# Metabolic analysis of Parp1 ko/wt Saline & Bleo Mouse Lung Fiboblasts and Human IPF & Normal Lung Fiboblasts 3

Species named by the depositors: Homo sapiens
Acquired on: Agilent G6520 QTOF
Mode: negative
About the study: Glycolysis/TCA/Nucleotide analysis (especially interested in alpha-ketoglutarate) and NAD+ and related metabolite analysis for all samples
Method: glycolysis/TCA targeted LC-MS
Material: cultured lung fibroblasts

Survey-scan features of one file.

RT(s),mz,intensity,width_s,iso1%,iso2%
1476,132.938,1.3e3,5,-,-
1476,306.075,1.2e3,23,-,-
1476,292.893,8.0e2,5,-,-
1477,246.889,1.5e3,44,-,-
1477,209.933,8.8e2,48,-,-
1477,194.940,8.7e2,10,-,-
1479,192.904,8.2e2,14,-,-
1479,1008.001,8.2e2,126,-,-
1481,310.899,7.9e2,33,-,-
1482,312.904,1.2e3,11,29,-
1482,208.068,7.6e2,31,-,-
1484,192.956,1.2e3,70,-,-
1485,257.923,9.0e2,87,-,-
1486,959.990,2.0e3,12,-,-
1486,116.970,1.1e3,75,-,-
1487,230.915,7.5e2,5,-,-
1489,246.890,1.4e3,56,-,-
1489,132.937,1.2e3,80,-,-
1489,274.051,8.5e2,25,-,-
1490,134.894,1.3e3,85,-,-
1490,176.045,9.1e2,11,-,-
1490,143.107,7.4e2,71,-,-
1493,306.859,8.5e2,6,-,-
1493,310.895,7.3e2,17,-,-
1494,246.887,1.3e3,11,-,-
1495,257.927,7.9e2,12,-,-
1496,285.098,1.4e3,23,-,-
1496,332.910,7.8e2,16,-,-
1497,176.043,8.6e2,13,-,-
1497,1080.008,7.5e2,36,-,-
1498,270.935,8.9e2,6,-,-
1498,171.137,7.9e2,14,-,-
1499,332.916,7.8e2,10,-,-
1499,176.981,7.6e2,19,-,-
1500,1010.022,7.7e2,258,-,-
1502,306.076,1.2e3,5,-,-
1502,233.922,9.9e2,35,-,-
1502,241.217,8.5e2,12,-,-
1502,996.276,7.5e2,8,-,-
1502,314.905,7.3e2,66,-,-
1503,156.943,7.8e2,7,-,-
1504,248.880,7.4e2,15,-,-
1505,248.972,1.3e3,34,-,-
1505,270.931,7.5e2,11,-,-
1507,306.072,8.6e2,5,-,-
1508,984.004,1.3e3,59,-,-
1508,209.935,9.2e2,22,-,-
1508,940.001,8.0e2,7,-,-
1509,256.234,8.8e2,26,-,-
1511,171.102,9.7e2,16,-,-
1511,156.945,7.9e2,10,-,-
1511,152.935,7.8e2,7,-,-
1512,248.887,8.1e2,25,-,-
1513,1034.990,9.0e2,111,-,-
1513,270.933,8.2e2,24,-,-
1514,325.016,8.4e2,83,-,-
1514,176.042,8.1e2,10,-,-
1516,257.925,7.7e2,30,-,-
1517,261.056,1.6e3,75,-,-
1517,306.075,1.1e3,26,-,-
1517,256.237,1.0e3,8,-,-
1518,332.910,8.5e2,18,-,-
1519,1031.014,1.3e3,209,-,-
1519,857.971,1.2e3,95,-,-
1520,285.100,1.2e3,24,-,-
1522,248.043,8.5e2,19,-,-
1523,959.989,2.5e3,25,-,-
1523,785.978,1.1e3,9,-,-
1524,325.020,7.4e2,24,-,-
1528,241.217,7.7e2,41,-,-
1530,157.121,1.2e3,69,-,-
1531,248.973,1.2e3,11,-,-
1531,168.911,7.7e2,10,-,-
1532,209.932,7.9e2,27,-,-
1533,285.097,1.4e3,13,-,-
1533,192.903,8.5e2,62,-,-
1534,288.908,1.3e3,49,-,-
1534,233.923,1.3e3,63,-,-
1534,256.234,1.2e3,30,-,-
1534,270.881,7.4e2,21,-,-
1535,270.934,9.2e2,10,-,-
1535,332.913,7.9e2,16,-,-
1536,284.262,7.7e2,9,-,-
1537,246.887,1.2e3,7,-,-
1537,1005.970,8.6e2,104,-,-
1537,882.028,7.7e2,21,-,-
1538,119.136,9.2e2,10,-,-
1540,156.944,1.1e3,35,-,-
1541,306.074,8.8e2,26,-,-
1541,306.857,7.4e2,8,-,-
1543,193.052,1.1e3,46,-,-
1546,1042.035,1.2e3,12,-,-
1547,258.920,3.0e3,231,-,-
1547,285.099,1.4e3,41,-,-
1547,270.932,8.2e2,16,-,-
1550,274.052,7.7e2,16,-,-
1554,209.935,8.2e2,19,-,-
1554,192.958,7.6e2,16,-,-
1555,119.135,1.2e3,10,-,-
1556,194.904,7.7e2,9,-,-
1557,984.007,1.4e3,35,-,-
1557,581.957,7.8e2,35,-,-
1557,1005.969,7.7e2,51,-,-
1558,286.910,2.6e3,347,-,-
1558,292.890,1.2e3,106,-,-
1558,248.041,1.1e3,45,-,-
1558,325.013,7.9e2,11,-,-
1560,168.913,7.4e2,23,-,-
1561,881.023,2.5e3,214,-,-
1562,1034.991,1.1e3,82,-,-
1562,116.967,9.1e2,15,-,-
1562,978.982,8.2e2,19,-,-
1563,241.215,8.2e2,8,-,-
1563,305.027,7.2e2,18,-,-
1565,270.935,8.0e2,11,-,-
1566,312.906,1.6e3,129,-,-
1567,246.890,1.1e3,65,-,-
1570,959.995,2.2e3,10,-,-
1572,209.932,1.0e3,32,-,-
1572,194.905,8.9e2,22,-,-
1573,288.908,1.3e3,78,-,-
1574,336.897,1.6e3,170,-,-
1575,156.988,8.5e2,32,-,-
1576,193.050,1.1e3,11,-,-
1576,132.937,8.5e2,30,-,-
1580,234.922,1.0e3,78,-,-
1581,332.912,9.3e2,33,-,-
1581,241.217,8.0e2,20,-,-
1582,116.971,7.8e2,11,-,-
1582,257.921,7.5e2,7,-,-
1583,233.922,9.3e2,39,-,-
1584,325.018,8.4e2,33,-,-
1586,959.987,1.6e3,25,-,-
1586,857.971,8.8e2,31,-,-
1588,128.033,8.0e2,19,-,-
1588,136.892,7.4e2,8,-,-
1593,248.040,7.9e2,14,-,-
1593,257.924,7.5e2,28,-,-
1594,156.945,1.1e3,67,-,-
1595,173.957,2.5e3,66,-,-
1595,134.892,1.1e3,20,-,-
1595,984.003,1.0e3,16,-,-
1595,263.050,8.5e2,28,-,-
1598,136.935,2.8e3,172,-,-
1598,94.979,8.1e2,15,-,-
1600,132.936,9.7e2,27,-,-
1600,270.879,8.2e2,8,-,-
1602,195.809,8.0e2,33,-,-
1603,285.099,1.8e3,16,-,-
1605,155.946,1.4e3,230,-,-
1605,292.891,1.2e3,26,-,-
1605,257.818,1.1e3,45,-,-
1605,312.907,8.3e2,21,-,-
1606,197.807,1.1e3,21,-,-
1606,119.135,1.0e3,15,-,-
1607,234.921,1.1e3,27,-,-
1609,246.891,1.1e3,19,-,-
1609,325.017,8.5e2,17,-,-
1609,270.930,8.0e2,11,-,-
1609,115.076,7.7e2,15,-,-
1610,249.037,2.3e3,21,-,-
1611,959.993,1.8e3,4,-,-
1611,157.122,1.3e3,30,-,-
1611,343.070,1.1e3,22,-,-
1611,208.071,9.8e2,8,-,-
1612,128.034,9.9e2,13,-,-
1612,433.297,7.5e2,6,-,-
1613,116.968,1.0e3,28,-,-
1613,219.844,9.0e2,47,-,-
1614,255.822,1.1e3,60,-,-
1615,256.235,1.1e3,77,-,-
1615,284.268,9.2e2,29,-,-
1615,959.976,8.9e2,6,-,-
1617,192.068,8.3e2,23,-,-
1617,248.043,8.0e2,10,-,-
1618,1034.983,1.1e3,5,-,-
1618,663.349,7.3e2,14,-,-
1619,156.987,7.6e2,10,-,-
1619,171.137,7.3e2,14,-,-
1619,330.911,7.3e2,39,-,-
1621,513.293,7.8e2,39,-,-
1621,525.663,7.6e2,22,76,-
1621,489.276,7.2e2,14,-,-
1622,416.262,8.4e2,5,-,-
1623,235.181,2.3e3,25,-,-
1624,176.044,1.9e3,108,-,-
1625,487.284,1.5e3,55,-,-
1625,253.216,1.4e3,23,-,-
1625,1063.021,9.2e2,190,-,-
1625,305.019,8.7e2,24,-,-
1625,978.976,8.3e2,99,-,-
1625,242.216,8.3e2,22,-,-
1625,1008.012,8.3e2,13,-,-
1626,501.664,9.6e2,9,-,-
1627,984.000,1.0e3,14,-,-
1627,514.669,7.4e2,16,59,-
1628,157.123,1.7e3,14,-,-
1628,281.247,1.6e3,29,-,-
1628,265.149,1.1e3,27,-,-
1628,433.292,9.4e2,30,-,-
